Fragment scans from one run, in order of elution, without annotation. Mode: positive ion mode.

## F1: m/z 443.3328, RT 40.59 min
```
101.9899,41
147.1153,146
217.9169,54
234.8629,129
242.1560,92
277.0946,220
277.1442,149
281.2108,108
294.2804,102
300.2146,115
334.6988,153
338.2855,169
343.2507,156
348.3683,119
367.2065,75
368.1969,139
373.1978,71
400.2532,112
401.2364,102
404.2652,115
419.2267,166
423.0248,68
431.2149,78
437.1772,132
441.3010,268
441.3352,129
441.4575,51
443.3336,1000
```

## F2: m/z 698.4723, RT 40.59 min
```
127.0690,658
133.0849,695
146.9795,1000
222.8940,683
225.1261,671
226.9587,622
230.1270,622
244.1622,610
263.1669,781
291.9790,658
301.6807,695
313.7946,853
330.9551,890
334.3388,927
368.0796,841
373.7819,646
377.4120,781
377.8525,744
403.0707,646
430.3152,744
493.4139,963
495.9695,658
515.4379,646
538.3263,829
584.8781,719
674.7186,646
685.6297,634
695.9672,658
```

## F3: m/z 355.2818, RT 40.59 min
```
86.0642,288
180.1047,227
186.8895,348
200.0837,197
212.1987,106
241.1175,432
267.1691,235
285.9926,280
311.1689,235
313.2982,318
314.1470,280
317.1993,280
331.3067,227
333.3034,326
338.3334,1000
339.3473,621
346.9075,98
349.3079,144
353.0789,386
353.1686,182
353.2683,250
353.2948,258
```

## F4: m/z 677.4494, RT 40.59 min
```
117.1008,455
124.9948,374
184.0769,1000
193.1221,675
209.1222,415
212.1379,406
225.1589,537
239.9179,496
270.9886,431
272.1781,374
293.9360,472
340.9851,415
369.2135,382
369.9704,431
380.0473,512
413.2542,406
417.7696,472
435.7773,512
465.8202,455
493.3204,374
544.3221,406
568.3860,537
578.6527,504
613.1663,544
640.9340,439
667.0190,431
674.2295,488
675.4657,382
```

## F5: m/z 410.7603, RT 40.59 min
```
125.0174,595
137.1252,430
144.0659,671
163.0243,620
168.0359,544
175.1490,607
184.0731,1000
185.0726,544
199.1594,734
208.0424,607
236.1292,532
243.1255,797
255.2533,658
265.3002,494
295.1865,468
331.2193,532
333.2816,557
337.6556,443
340.2511,456
344.1982,443
348.2310,646
363.1824,620
391.2187,532
396.7601,684
399.3448,671
402.2926,684
408.2129,532
408.3053,443
```

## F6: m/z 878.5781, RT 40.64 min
```
112.0204,135
115.9135,138
146.9836,447
159.0722,138
184.0720,1000
271.0139,138
286.9812,120
340.2794,120
364.2278,133
515.3820,120
553.2593,122
553.3434,143
571.4649,120
625.5171,230
626.5168,133
626.5980,122
697.4922,186
738.4960,125
748.8503,122
777.1746,148
808.5792,189
809.5873,140
809.6055,122
810.5501,217
811.6288,204
819.5164,135
850.5261,128
876.5589,339
```

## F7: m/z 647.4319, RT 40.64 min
```
151.0870,248
165.0893,211
180.1121,197
213.1317,216
237.1317,216
286.8532,289
290.1936,183
293.6828,248
296.8639,266
314.3539,202
318.1624,179
337.1797,174
373.2061,202
374.9117,220
377.2061,179
438.2783,257
441.1971,211
473.9867,239
524.3269,229
555.0286,202
569.3706,211
618.9733,188
620.8893,179
626.1027,211
632.6435,183
643.2849,257
645.4084,367
647.4340,1000
```

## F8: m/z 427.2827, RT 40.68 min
```
149.1481,125
151.0434,129
174.0742,125
195.8617,172
202.0177,143
217.7788,108
219.2131,172
221.0718,122
222.1286,136
226.9424,176
281.1706,122
287.2716,147
295.0925,179
301.1350,201
311.3020,133
315.1414,154
317.2204,125
339.2026,125
357.1518,104
360.3267,136
363.2523,118
384.3464,111
396.3004,104
411.3239,104
421.9740,118
425.3577,172
425.7813,118
427.2842,1000
```

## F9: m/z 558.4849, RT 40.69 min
```
135.0051,1000
172.1409,330
175.1594,473
196.9737,259
237.1139,277
278.0849,295
288.9322,322
305.8878,322
311.2985,303
340.1812,420
361.1991,348
366.8252,366
381.3001,339
383.1622,268
425.1251,268
439.0248,312
441.6828,527
488.8958,375
492.1018,312
538.3858,250
539.0042,500
543.1763,366
555.4001,402
555.8547,322
556.2533,295
556.3049,322
556.3779,348
558.4785,857
```

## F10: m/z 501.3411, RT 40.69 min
```
44.9850,213
158.9626,305
188.1091,312
226.9504,589
226.9558,454
371.2333,234
372.2147,213
381.2341,340
382.2597,255
387.1778,234
430.9297,241
437.2101,298
440.3257,220
443.3267,199
464.2632,305
467.2929,227
482.3493,369
483.3280,262
484.2885,312
498.3543,220
499.2426,255
499.3038,376
499.3508,433
499.4052,227
499.6647,454
501.3415,1000
```

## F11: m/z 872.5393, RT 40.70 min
```
122.0889,261
146.9802,458
184.0718,468
283.2753,292
361.2333,314
370.2495,324
393.2349,266
450.9753,239
482.3059,367
507.3170,277
541.1950,266
599.6224,234
621.4976,1000
622.4825,452
623.5087,383
745.4680,559
746.4828,324
749.5117,303
749.5656,255
804.5719,798
805.5612,580
806.5460,340
806.5594,255
808.5339,266
808.5854,420
869.5934,362
869.6457,627
872.5424,654
```

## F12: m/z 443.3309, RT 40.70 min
```
69.9744,148
94.8635,18
100.1050,130
146.8863,66
179.1426,154
213.8384,18
246.0299,18
284.2433,127
299.1647,118
305.1755,60
337.1552,121
345.1172,100
347.0482,121
355.1369,109
365.2429,127
373.2233,160
378.3396,124
399.2354,127
403.1544,94
423.3520,112
437.8468,42
438.3671,127
441.2968,142
441.3127,224
441.3488,103
443.3324,1000
```

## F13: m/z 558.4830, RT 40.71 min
```
163.1487,898
198.8817,695
205.2013,1000
240.1335,712
255.0818,525
270.2329,559
287.1876,475
288.9459,729
291.1844,542
331.2156,492
371.0918,746
437.3269,627
451.2076,542
487.1873,678
500.2525,542
512.2330,542
515.1985,661
523.3091,610
525.2350,525
538.9907,814
543.3713,712
554.6135,576
554.8711,729
555.3459,695
555.8192,729
556.4460,542
556.4835,559
556.8964,898
```

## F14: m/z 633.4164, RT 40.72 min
```
158.9799,180
164.1127,201
193.1243,218
208.1342,213
226.9487,180
247.8297,184
247.9581,180
253.0533,184
266.1949,184
269.1585,247
281.8547,172
294.9425,264
338.2404,222
362.9408,213
367.1797,184
371.2335,188
429.2846,197
444.1228,193
467.8092,322
488.3072,222
491.2380,193
547.3788,226
553.8738,188
629.4775,218
630.5107,184
631.3890,213
631.4256,222
633.4135,1000
```

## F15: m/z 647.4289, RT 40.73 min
```
117.0383,274
137.0087,226
245.1822,262
249.1618,311
264.2716,226
264.9180,323
329.1811,238
331.2226,342
349.2333,250
351.2093,360
358.2311,238
388.2468,244
391.2498,311
435.2499,274
441.9253,274
450.7302,226
467.0222,281
482.8036,317
499.8337,293
513.9714,348
517.4167,281
613.7125,342
637.4496,238
643.4429,232
644.4451,354
645.4366,342
645.4811,415
647.4273,1000
```

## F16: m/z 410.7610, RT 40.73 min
```
109.1062,636
132.9544,515
173.1299,818
184.0709,773
187.1477,515
189.0163,742
199.1497,606
206.0309,561
221.1251,651
257.2107,697
277.1904,697
280.1845,727
290.7061,758
331.2226,606
341.2052,849
343.1869,682
344.1989,712
345.2316,682
355.8265,576
372.1687,712
375.1899,530
377.3113,515
395.3194,561
399.3565,833
399.8313,576
408.7390,667
409.1934,712
409.2457,1000
```

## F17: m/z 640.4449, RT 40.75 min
```
133.0840,278
175.1252,278
177.1043,303
215.1400,278
226.0727,259
259.1789,259
264.2617,253
302.1918,303
303.3059,265
311.2775,265
321.8768,401
325.1314,333
340.0089,457
359.0144,333
367.2138,278
466.8117,278
473.2912,309
504.8922,284
505.3659,265
530.5801,327
574.4603,352
579.3701,259
630.9299,284
635.4180,284
637.3911,272
637.4296,253
637.8463,259
640.4376,1000
```

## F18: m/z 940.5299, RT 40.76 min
```
147.1032,267
255.2277,278
267.1786,262
301.1971,262
303.8602,337
401.7820,300
409.1532,246
453.2413,251
524.3237,262
586.3501,294
604.6039,251
621.4921,562
621.6194,315
622.4838,241
623.5396,267
722.4694,438
745.4741,374
745.4842,321
747.4708,332
753.5228,246
804.5536,1000
805.5533,460
808.5842,599
824.6155,305
872.5341,342
873.6183,326
874.5413,305
940.5204,305
```

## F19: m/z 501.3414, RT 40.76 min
```
145.0292,263
171.0157,167
195.0028,274
203.1215,188
226.9735,285
273.2155,161
276.1717,199
294.9731,194
312.9532,161
318.0143,204
321.0034,151
343.2026,199
347.2889,301
354.1743,242
355.4141,215
362.9283,188
364.3160,151
372.2071,263
391.3285,151
437.2144,183
440.3174,237
476.3806,172
480.3077,156
489.3357,344
497.9106,237
499.2430,140
499.3563,167
501.3364,1000
```

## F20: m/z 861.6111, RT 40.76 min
```
88.9791,570
111.1197,747
146.9809,570
185.0725,595
199.0975,582
264.0352,620
337.2170,519
386.9080,582
500.3051,544
504.3561,544
529.3304,544
542.5093,557
583.4359,570
675.5305,1000
699.4805,722
750.4672,544
782.5425,620
792.4906,886
795.5386,633
804.5878,671
828.5372,835
831.5219,582
858.0314,722
858.1712,570
858.5216,684
858.6057,899
859.5812,544
859.6154,886
```

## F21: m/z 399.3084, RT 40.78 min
```
109.1062,178
148.9782,193
149.1287,133
163.0159,152
165.1689,163
184.0082,144
184.0810,156
184.7993,104
263.1280,126
264.2796,133
265.9644,133
271.1684,185
300.2764,174
311.2914,133
322.2050,196
337.1987,156
343.1730,133
354.3539,122
357.1292,107
358.1859,137
361.2784,159
362.3148,137
368.2585,111
371.3252,141
391.3009,174
397.2568,230
397.3039,163
399.3080,1000
```

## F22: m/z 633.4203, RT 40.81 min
```
225.1199,167
231.1142,151
251.1934,167
252.1587,243
254.8847,172
256.7452,184
266.1719,188
306.8623,193
310.1978,255
323.3303,146
351.2203,176
357.2193,184
395.2283,222
445.3091,176
466.8373,180
477.3661,176
489.2959,167
503.3249,230
547.3272,218
564.3677,172
595.3690,163
599.3768,506
619.2765,184
623.3854,151
631.4127,247
631.4511,213
631.5432,163
633.4116,1000
```

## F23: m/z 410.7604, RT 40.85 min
```
106.9343,349
175.1385,243
180.9730,316
181.9614,270
183.0978,270
184.0722,335
191.1322,243
195.1169,322
231.2173,316
239.1209,362
264.2520,335
264.2746,421
265.2776,290
274.1829,224
283.1449,362
301.1457,243
314.2528,230
331.2121,335
335.2084,375
339.3056,276
343.1917,1000
344.1965,572
371.1417,329
376.3197,243
391.3368,217
396.2890,250
408.2853,270
409.2582,243
```

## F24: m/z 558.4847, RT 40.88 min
```
110.9920,117
207.0799,82
258.1621,91
270.2951,161
287.0529,132
305.2103,152
323.1555,117
325.1747,102
368.1902,132
394.7545,143
401.0493,105
404.2333,85
423.2580,96
433.2797,135
443.7919,129
499.4919,155
516.2373,94
516.3457,91
517.2362,135
521.0101,91
538.6771,161
539.0094,135
543.5152,85
555.2039,105
555.3959,155
556.3610,96
556.8027,105
558.4869,1000
```

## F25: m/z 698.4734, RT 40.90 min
```
146.9807,296
158.0910,308
184.0682,751
193.1331,320
219.1602,325
229.1536,355
237.1569,296
317.1992,361
333.4085,302
333.7099,373
345.7047,308
349.2185,367
365.4138,414
366.2353,355
369.8937,320
372.8942,402
398.2426,320
403.2581,432
404.2730,331
432.7604,355
434.8063,302
493.4207,473
534.8392,325
541.9214,355
679.7844,355
684.4532,320
696.2134,456
698.4733,1000
```

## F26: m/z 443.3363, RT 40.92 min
```
180.1018,79
279.1005,48
289.1452,119
296.0566,127
297.0291,15
315.1555,58
321.2849,114
328.8781,66
343.1989,216
356.8850,66
363.3033,102
373.2090,56
381.3195,51
383.2206,81
395.3273,61
399.1477,71
400.2529,107
419.8283,81
425.2440,51
441.2739,79
441.3074,145
441.3462,109
441.4739,74
443.3374,1000
```

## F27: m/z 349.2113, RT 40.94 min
```
165.1843,59
188.1255,82
220.1268,59
238.9638,66
265.9547,51
282.0782,46
309.2110,51
323.8848,49
331.1104,51
336.3120,126
346.7776,35
347.1144,42
347.1703,75
347.1999,79
349.2070,1000
```

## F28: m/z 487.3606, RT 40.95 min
```
139.1114,142
159.0074,172
180.1285,139
219.0277,126
261.1288,78
269.0247,178
282.0949,123
324.2141,139
336.1370,87
341.1133,133
347.1851,104
349.2143,136
353.1310,117
357.9602,49
373.2436,123
390.2436,123
417.1882,55
449.2623,97
454.8428,19
467.3575,107
478.7358,97
485.3520,168
487.3619,1000
```

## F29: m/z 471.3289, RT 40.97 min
```
67.0531,253
93.0709,165
195.0083,33
243.2090,143
259.1179,203
283.1177,220
295.7042,253
301.2487,159
312.9284,126
329.1774,198
369.2054,269
403.2855,209
404.3070,225
409.3300,132
426.4297,88
433.0911,198
438.2292,253
466.4464,154
469.1860,71
469.3455,286
469.3850,165
471.3289,1000
```

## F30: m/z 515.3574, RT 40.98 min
```
136.0444,274
258.9387,200
262.2481,195
291.1400,111
307.1514,237
313.1465,253
331.1972,137
357.2456,163
382.7535,111
386.8570,163
389.2738,242
399.8232,153
417.2125,195
419.2498,279
424.9036,137
441.2148,137
468.4455,179
475.0576,174
510.6002,153
511.0496,163
512.3810,147
512.4171,253
512.4936,142
512.8437,337
513.3397,637
513.3978,332
513.4438,89
515.3503,1000
```

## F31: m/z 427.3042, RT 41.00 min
```
61.0130,89
106.0660,192
121.1064,142
171.0649,96
175.1487,125
276.2408,128
291.2620,103
301.1485,149
311.2140,121
315.2611,100
327.2355,167
346.7995,89
361.3499,93
370.2490,96
374.3927,192
385.1807,121
406.3301,89
409.3459,174
412.2920,82
412.3243,185
423.9857,78
424.7804,64
425.2918,260
427.3008,1000
```

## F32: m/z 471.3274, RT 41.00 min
```
109.1019,190
142.0038,143
174.0583,107
273.2645,175
301.0415,111
344.8877,175
350.1737,87
356.2539,151
364.2056,87
371.2636,119
403.3055,143
404.7364,91
414.2849,151
437.2472,159
441.2437,182
443.3430,107
452.3565,151
468.2853,182
469.3695,278
471.3228,1000
```

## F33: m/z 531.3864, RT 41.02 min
```
190.0942,159
277.0943,134
279.1536,113
349.1935,167
351.2576,121
363.2161,151
385.7978,100
407.2126,125
417.2368,193
457.6501,109
460.3297,117
460.3596,71
460.6540,201
462.5338,138
471.3118,184
472.3182,142
477.8963,138
481.7772,100
481.8820,96
515.3425,167
518.4528,59
518.4908,134
522.3493,75
525.7906,176
529.2891,184
529.3640,331
529.4102,276
531.3824,1000
```

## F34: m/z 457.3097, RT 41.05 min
```
144.0824,776
172.0807,553
172.1120,605
205.0529,355
330.3255,329
387.7216,210
399.3024,355
408.1801,237
425.2724,539
437.3096,342
439.3621,539
455.2341,658
455.3255,1000
455.4025,553
```

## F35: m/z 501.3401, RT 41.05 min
```
88.9734,214
159.0825,312
187.1013,240
228.1461,227
232.1431,195
257.1339,318
286.1402,169
321.3274,39
372.2068,214
373.2241,182
411.1584,273
415.2812,234
436.3372,188
438.3332,279
443.3389,149
448.2131,123
453.3171,214
469.1815,266
484.3029,214
494.9551,175
498.3806,299
499.3089,312
499.3533,195
499.3888,312
499.7933,383
501.3331,1000
```

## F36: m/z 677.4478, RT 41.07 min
```
63.0473,129
123.0905,126
133.0862,150
138.0977,153
184.0732,667
194.1262,153
204.1599,141
209.1162,189
215.1778,129
220.1709,117
253.1068,159
297.1729,126
327.2069,114
336.0165,195
341.2307,153
349.2187,231
371.7198,156
373.7429,287
376.2149,168
479.2708,126
494.8093,135
505.2985,117
524.8563,165
591.1455,171
614.3576,129
675.4423,156
675.4991,135
677.4392,1000
```

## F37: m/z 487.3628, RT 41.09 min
```
91.0713,673
184.8804,637
213.0510,691
233.2321,618
246.0578,1000
293.1453,473
341.1904,727
349.2178,800
350.2261,600
384.2996,637
389.1680,727
401.3436,509
438.4750,491
441.4947,418
450.2237,746
482.1659,327
484.2552,528
484.3358,782
485.0081,509
485.1024,455
485.3435,782
485.3521,564
485.3765,618
```

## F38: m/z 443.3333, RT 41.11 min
```
237.7388,186
240.1270,163
324.3106,167
352.0480,220
364.2513,125
381.3348,140
383.7305,38
394.0708,159
398.2978,45
405.1927,114
425.3340,114
441.2188,170
441.2826,167
441.3149,114
441.3692,208
443.3367,1000
```

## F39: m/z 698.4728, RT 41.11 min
```
125.0151,385
146.9782,713
180.0991,418
184.0720,688
216.1327,410
231.1474,787
281.1738,385
286.9346,443
306.8552,492
310.2047,443
326.1934,467
333.2195,484
388.9756,451
394.9555,443
397.7781,443
417.1880,451
419.2578,418
424.7355,558
426.2654,426
433.2566,385
438.2667,459
457.6841,517
480.2900,418
517.3777,533
537.0161,443
569.3290,418
695.4290,443
698.4779,1000
```

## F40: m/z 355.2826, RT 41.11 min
```
66.9391,199
74.9535,216
108.0783,233
117.0898,341
188.1554,239
200.9986,199
264.7755,119
304.1201,188
313.2168,250
313.2830,284
314.1677,142
314.2911,273
332.3163,261
336.3009,153
338.3391,227
338.9059,193
339.3527,176
341.2234,222
353.1084,165
353.1909,233
353.2429,85
353.2691,205
355.2833,1000
```

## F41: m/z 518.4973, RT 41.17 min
```
172.9559,597
289.3584,373
339.1259,418
348.1455,373
373.3167,836
393.7476,627
410.7477,582
445.2842,433
457.3953,448
473.3260,657
480.3036,179
495.2256,702
515.3515,1000
515.3953,1000
515.5731,657
516.3093,299
516.3502,478
516.3864,433
516.4449,523
```

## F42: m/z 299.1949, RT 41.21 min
```
178.9909,1000
185.0861,877
297.1423,596
```

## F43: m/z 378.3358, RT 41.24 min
```
181.1251,192
193.0941,175
208.1023,142
293.1791,171
293.2063,96
305.1750,238
311.1784,162
318.9471,92
335.3096,158
343.1911,154
360.1602,142
375.2319,171
376.2318,150
376.2996,112
376.3382,196
378.3382,1000
```

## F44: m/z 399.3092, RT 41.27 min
```
133.0987,295
147.1174,302
173.1335,349
184.0673,302
213.1698,488
217.9458,279
230.1959,279
241.1911,388
242.1989,209
253.2585,240
254.2119,295
272.0693,140
282.1948,271
283.2346,357
299.2019,341
321.2096,248
331.2548,310
365.3068,442
379.3181,388
384.3225,140
388.2227,287
397.3021,310
397.3283,341
397.7739,194
399.3051,1000
```

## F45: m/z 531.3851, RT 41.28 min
```
201.1113,97
275.1808,124
302.1638,100
328.2289,112
349.1771,142
369.2318,79
370.2183,139
406.3460,73
411.2993,118
411.7712,115
443.2549,100
445.2877,94
449.2786,82
459.2122,85
465.2186,73
467.2967,94
471.2596,94
473.3771,121
487.7220,85
500.4690,91
514.2141,85
528.3192,76
529.2797,127
529.3598,358
529.4168,88
529.6042,121
529.8240,139
531.3901,1000
```

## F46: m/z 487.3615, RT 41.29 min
```
116.1299,161
288.2765,121
313.6602,129
371.2328,157
378.3312,161
398.3293,114
401.3033,64
417.3096,118
420.6960,168
430.5124,64
484.4910,100
484.5347,43
484.8018,114
485.2923,125
485.3599,211
485.8137,111
487.3631,1000
```

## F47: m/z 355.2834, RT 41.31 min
```
122.0602,106
184.0791,191
206.0994,211
246.2887,161
254.2375,226
274.8777,181
282.2953,201
294.0550,156
311.1546,171
313.1853,216
313.2944,146
314.2771,211
317.1389,221
319.8999,126
321.3051,327
325.8201,136
333.3067,261
334.2912,146
338.3433,658
339.0671,111
339.3503,201
345.7859,256
355.2786,1000
```

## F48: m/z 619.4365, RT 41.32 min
```
161.1785,91
163.1815,91
177.1136,161
302.3126,85
362.2843,114
402.6510,91
410.7513,177
411.3237,151
475.4736,114
478.3048,129
491.2990,101
499.1667,117
507.3432,126
513.3941,107
519.2951,101
581.3096,180
585.4015,85
606.3746,110
609.4879,136
615.4078,101
616.3893,104
616.4162,145
616.5972,107
617.3913,202
617.4456,155
617.5356,161
617.9360,129
619.4355,1000
```

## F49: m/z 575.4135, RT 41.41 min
```
241.0984,132
258.8969,184
299.2019,154
337.2348,128
343.1893,290
344.1937,120
358.6899,124
361.1911,147
362.2084,143
362.2500,150
409.8126,117
411.2664,135
419.2535,192
427.4031,124
430.7311,154
467.9847,124
471.2682,109
478.3220,109
487.3225,132
489.3790,128
515.3154,128
556.3699,188
572.1503,109
572.3121,105
572.3734,158
573.4053,271
573.5264,143
575.4112,1000
```

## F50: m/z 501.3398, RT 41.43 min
```
125.1017,97
133.1079,88
182.9360,62
249.1269,90
289.3241,94
316.1938,65
326.7141,129
342.3002,74
343.8803,62
345.1942,71
360.8058,74
379.7365,92
393.2776,67
435.1498,74
453.3550,78
476.3887,69
478.3263,83
480.7853,81
495.1407,58
495.7383,48
498.3494,88
498.8777,92
499.2020,65
499.2775,85
499.3333,67
499.3750,76
499.4153,76
501.3343,1000
```

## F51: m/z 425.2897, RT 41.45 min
```
122.0295,258
162.8236,184
163.0064,209
264.2775,258
268.1024,37
322.2514,233
337.2059,166
343.2012,233
345.1982,166
363.2122,368
367.1679,239
369.2259,227
371.2753,86
387.6552,80
402.8188,251
404.3567,135
409.1249,104
421.9903,215
422.2149,276
422.2640,288
423.2002,288
423.3065,153
423.4907,178
423.7608,245
425.2912,1000
```

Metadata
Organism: Mus musculus
Instrument: maXis
Material: brain
Project: Autism MIA mouse model 20140808
Tags: proteomics
